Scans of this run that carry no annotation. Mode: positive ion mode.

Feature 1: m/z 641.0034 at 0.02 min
5-20% | 582.015, 603.025, 640.998, 518.005, 622.021, 637.957, 601.951, 540.005
20-100% | 602.021

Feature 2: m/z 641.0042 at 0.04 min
5-20% | 603.032, 641.008, 518.001, 582.008, 604.018
20-100% | 602.023

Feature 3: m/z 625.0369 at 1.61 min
0-5% | 477.990, 558.018, 475.994
5-20% | 623.032, 540.006
20-100% | 622.029

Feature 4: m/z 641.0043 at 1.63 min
5-20% | 603.025, 582.014, 540.015, 601.950, 637.973
20-100% | 602.024

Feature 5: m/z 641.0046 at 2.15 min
0-5% | 637.973
5-20% | 641.003, 518.010, 540.005, 582.011, 455.990
20-100% | 602.024, 603.021

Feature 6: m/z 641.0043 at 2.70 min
5-20% | 603.026, 582.023, 641.006, 540.004
20-100% | 602.022

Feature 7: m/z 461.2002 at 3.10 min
0-5% | 89.060, 133.086, 285.126
5-20% | 459.184
20-100% | 461.200

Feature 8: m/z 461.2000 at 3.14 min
20-100% | 461.200, 459.183

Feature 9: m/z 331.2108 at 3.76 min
5-20% | 329.194, 149.060, 115.040
20-100% | 331.209

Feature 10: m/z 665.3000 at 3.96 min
0-5% | 475.218, 602.026
5-20% | 622.028
20-100% | 665.298

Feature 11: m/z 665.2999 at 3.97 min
0-5% | 475.219, 602.019
5-20% | 622.031
20-100% | 665.300

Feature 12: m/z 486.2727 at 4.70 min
5-20% | 484.257
20-100% | 486.274

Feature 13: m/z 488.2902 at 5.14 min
5-20% | 403.236
20-100% | 488.291

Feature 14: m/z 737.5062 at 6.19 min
0-5% | 600.513, 313.274
5-20% | 184.075, 599.507
20-100% | 737.506

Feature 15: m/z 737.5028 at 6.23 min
5-20% | 184.075, 599.504, 600.513
20-100% | 737.503

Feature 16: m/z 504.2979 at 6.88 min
0-5% | 283.217
5-20% | 284.266, 102.092, 380.313
20-100% | 283.264, 504.300

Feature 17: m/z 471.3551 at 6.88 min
5-20% | 371.264, 362.256, 284.268, 380.269, 264.270, 388.336, 184.072, 258.038, 214.056, 265.272, 231.072, 133.104, 468.308, 240.035, 372.274, 371.763, 276.054, 362.764, 232.069, 289.137, 216.982, 198.968
20-100% | 230.070, 132.102, 212.060, 283.265, 150.114

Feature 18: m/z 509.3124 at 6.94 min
0-5% | 289.130, 371.262
5-20% | 507.299
20-100% | 509.313

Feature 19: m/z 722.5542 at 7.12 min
0-5% | 520.515, 502.499, 584.512, 330.282, 135.118, 503.496, 95.087, 97.067, 666.375, 722.551
5-20% | 364.263, 362.277, 279.267, 86.098, 583.506, 203.180, 266.286, 185.078, 121.103, 280.269, 438.302
20-100% | 184.074, 542.493, 361.275, 666.485, 543.493, 667.483, 146.982

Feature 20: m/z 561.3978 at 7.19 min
5-20% | 283.266
20-100% | 561.396

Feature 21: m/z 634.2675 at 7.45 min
0-5% | 313.301, 512.294
5-20% | 368.351, 511.284, 204.030, 184.073, 369.351
20-100% | 311.294, 634.266, 510.284, 312.300

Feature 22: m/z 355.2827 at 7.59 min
0-5% | 125.000, 185.076
5-20% | 184.073, 264.270, 265.272
20-100% | 355.283

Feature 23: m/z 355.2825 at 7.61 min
0-5% | 303.182
5-20% | 265.272, 125.001, 86.097, 185.077
20-100% | 355.283, 184.074, 264.271

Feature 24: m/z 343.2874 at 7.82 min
0-5% | 82.067
5-20% | 125.001, 265.268, 86.098
20-100% | 184.073, 264.269

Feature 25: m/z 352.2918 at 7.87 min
0-5% | 82.064, 256.264
5-20% | 125.001, 265.272, 86.097, 185.076
20-100% | 184.074, 264.270

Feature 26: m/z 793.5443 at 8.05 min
0-5% | 727.562, 361.276, 337.276, 185.077, 86.095, 653.547, 739.490, 790.573, 791.539, 731.485, 607.468, 149.135, 649.526, 95.086, 650.526
5-20% | 605.552, 726.561, 542.489, 146.983, 667.485, 606.559, 652.539, 543.497, 790.523
20-100% | 184.074, 725.556, 666.484, 651.535

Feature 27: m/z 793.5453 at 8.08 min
0-5% | 790.542, 86.097, 731.472, 607.474, 543.497, 727.557, 361.275, 607.551, 791.540, 653.537, 265.253, 186.075, 733.504, 125.002, 668.490
5-20% | 605.547, 542.491, 726.564, 652.542, 146.981, 337.275, 606.555, 667.483, 185.078
20-100% | 184.074, 725.560, 651.536, 666.484

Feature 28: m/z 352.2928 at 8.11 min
0-5% | 82.065, 96.082, 98.985
5-20% | 125.001, 265.272, 86.097, 185.079
20-100% | 184.074, 264.270

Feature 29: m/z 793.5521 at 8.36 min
0-5% | 790.567, 790.545, 652.537, 607.465, 791.533, 733.522, 543.498, 732.497, 337.274, 608.474, 739.488
5-20% | 666.484, 651.534, 146.983, 605.550, 726.560, 542.490, 667.484, 185.077, 606.555, 731.494
20-100% | 184.074, 725.556

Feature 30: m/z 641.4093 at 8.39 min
5-20% | 639.397, 311.295, 284.268, 255.233
20-100% | 641.408, 283.265

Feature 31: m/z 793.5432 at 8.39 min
0-5% | 605.550, 667.484, 726.562, 606.554, 607.470, 125.000, 652.541
5-20% | 146.983, 542.490, 666.482, 725.558, 185.078, 651.535, 543.496, 86.096
20-100% | 184.074

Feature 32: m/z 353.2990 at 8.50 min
5-20% | 124.999, 265.271, 86.097, 82.067, 185.074
20-100% | 184.074, 264.269

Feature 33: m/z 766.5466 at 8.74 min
0-5% | 725.554, 745.482, 666.484, 120.967, 628.541, 339.293, 668.501, 624.503, 727.570, 561.487, 164.992, 726.558, 544.508
5-20% | 146.982, 627.536, 626.523, 766.542, 623.505, 542.494, 185.077, 764.530, 86.098, 164.009, 621.484, 583.470, 707.469
20-100% | 184.074, 625.519

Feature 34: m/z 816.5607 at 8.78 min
0-5% | 621.483, 185.077, 631.502, 745.480, 805.557, 86.097, 673.515, 746.477, 622.489, 645.487, 757.510, 164.009, 162.957, 769.471, 771.485, 609.521, 761.454, 759.522
5-20% | 146.983, 755.499, 814.565, 804.555, 756.502
20-100% | 184.074

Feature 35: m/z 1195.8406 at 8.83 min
0-5% | 782.570, 807.564, 86.097, 599.498, 783.573, 808.579, 623.494
5-20% | 621.488, 184.074, 806.559, 746.483, 146.982, 622.489
20-100% | 804.553, 805.556, 745.479

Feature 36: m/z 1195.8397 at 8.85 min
0-5% | 86.096, 747.488, 807.561, 808.584, 599.511, 783.573
5-20% | 621.487, 184.074, 806.559, 746.484, 622.489, 146.982, 782.571
20-100% | 804.553, 805.555, 745.480

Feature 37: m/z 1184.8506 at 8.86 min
0-5% | 784.575, 747.482, 86.097, 599.504, 807.568, 623.491
5-20% | 621.484, 746.480, 806.557, 146.982, 622.487, 185.078
20-100% | 184.074, 804.552, 782.569, 805.557, 783.574, 745.479

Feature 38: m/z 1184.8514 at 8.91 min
0-5% | 830.568, 754.533, 728.516, 747.481, 86.096, 623.492, 808.582
5-20% | 745.480, 783.572, 621.485, 806.561, 146.983, 622.489, 746.479, 185.078, 784.572
20-100% | 184.074, 804.552, 782.570, 805.554

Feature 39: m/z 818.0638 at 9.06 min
5-20% | 745.478, 673.516, 772.499, 805.559, 754.535, 814.559, 746.482, 164.009, 86.097, 755.503, 185.077, 648.502, 756.496, 674.524, 815.549, 761.455, 162.957, 622.486, 631.505, 599.507, 695.464, 120.966
20-100% | 184.074, 146.982, 804.552, 771.492, 621.487, 647.501

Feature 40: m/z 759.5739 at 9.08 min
0-5% | 551.495, 757.546, 698.480, 759.573, 572.475, 86.097, 696.463, 550.491
5-20% | 146.983, 756.544, 697.471, 573.478, 185.077
20-100% | 184.074

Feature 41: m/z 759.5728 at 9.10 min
0-5% | 573.479, 551.497, 757.546, 759.573, 572.474
5-20% | 146.982, 756.544, 697.471, 185.077
20-100% | 184.074

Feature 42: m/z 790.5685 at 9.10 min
0-5% | 790.569, 754.537, 653.542, 649.520, 603.539, 86.097, 341.305, 745.478, 782.572, 164.009, 186.079, 647.497, 695.458, 621.484, 604.539, 755.539, 771.497
5-20% | 652.539, 146.983, 185.077
20-100% | 184.074, 651.535

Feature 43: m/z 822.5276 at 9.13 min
0-5% | 696.469, 647.500, 599.504, 648.510, 762.464, 164.992, 549.488, 622.484, 805.562, 822.521, 746.483
5-20% | 695.461, 820.521, 571.472, 162.956, 761.448, 86.098, 185.074, 621.486, 526.330, 804.551, 756.549, 765.511, 572.467
20-100% | 184.074, 754.538, 146.982, 755.541

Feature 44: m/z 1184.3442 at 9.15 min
5-20% | 831.569, 780.552, 621.484, 746.483, 806.558, 783.573, 771.493, 695.458, 647.505, 756.547, 571.474, 86.097, 832.573, 808.586, 781.558, 622.488, 185.077, 721.477, 696.467
20-100% | 184.074, 804.553, 805.557, 830.565, 754.537, 782.569, 745.479, 146.982, 755.538

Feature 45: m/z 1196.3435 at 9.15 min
0-5% | 809.592, 86.096, 772.498, 647.504, 695.463, 185.081, 807.564, 599.504
5-20% | 621.486, 782.568, 146.982, 831.568, 754.536, 746.483, 808.582, 806.559, 780.553, 771.497, 622.489, 832.578, 755.545, 783.579, 781.553
20-100% | 804.552, 184.074, 805.557, 830.567, 745.479

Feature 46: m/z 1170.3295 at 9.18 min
5-20% | 621.489, 781.554, 746.481, 806.562, 695.461, 732.552, 783.578, 756.547, 771.497, 808.588, 696.466, 86.096, 622.488, 728.520, 831.571, 721.481, 758.570, 832.582
20-100% | 184.074, 804.552, 754.535, 805.556, 780.553, 782.569, 745.476, 755.539, 146.983, 830.564

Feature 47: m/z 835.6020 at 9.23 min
0-5% | 86.097, 651.532, 626.523, 627.530, 775.520
5-20% | 146.983, 649.513, 773.503, 648.506, 833.582, 831.571, 772.498, 650.517, 835.607, 185.076, 774.511
20-100% | 184.074, 832.578

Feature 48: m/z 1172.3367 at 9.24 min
5-20% | 830.568, 755.540, 621.488, 783.568, 722.486, 758.570, 597.484, 746.481, 756.547, 759.572, 831.563, 806.557, 808.584, 185.078, 771.494, 622.491, 598.493, 86.098
20-100% | 780.551, 184.074, 804.553, 781.557, 805.556, 754.535, 782.570, 146.982, 721.482, 745.478

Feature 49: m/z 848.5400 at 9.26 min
0-5% | 164.993, 723.478, 665.509, 846.533, 86.096, 787.464, 791.523, 599.497, 790.511, 478.330, 785.560, 667.526, 162.957, 305.976, 274.743, 576.500
5-20% | 782.563, 722.481, 184.075, 575.498, 598.487, 789.503, 783.567
20-100% | 780.551, 781.554, 146.982, 721.479, 597.485

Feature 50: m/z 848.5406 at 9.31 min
0-5% | 723.485, 576.511, 599.493, 465.238, 783.561, 164.994, 846.543, 789.510, 724.497, 147.987, 790.501
5-20% | 722.488, 782.559, 575.504, 598.487, 184.073, 86.096, 848.545
20-100% | 780.552, 781.555, 721.480, 146.983, 597.487

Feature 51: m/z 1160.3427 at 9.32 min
0-5% | 598.491, 723.491, 86.097, 575.506, 745.484, 755.542, 621.484, 806.557, 695.463, 721.422, 784.583, 760.586, 756.543, 772.584
5-20% | 804.550, 146.983, 597.483, 758.569, 754.538, 722.484, 805.556, 783.570, 759.572
20-100% | 780.552, 184.074, 781.556, 721.478, 782.564

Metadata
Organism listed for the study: Mus musculus
Instrument: impact
Preparation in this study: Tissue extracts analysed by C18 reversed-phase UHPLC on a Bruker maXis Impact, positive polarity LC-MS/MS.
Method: C18 RP-UHPLC positive maXis Impact
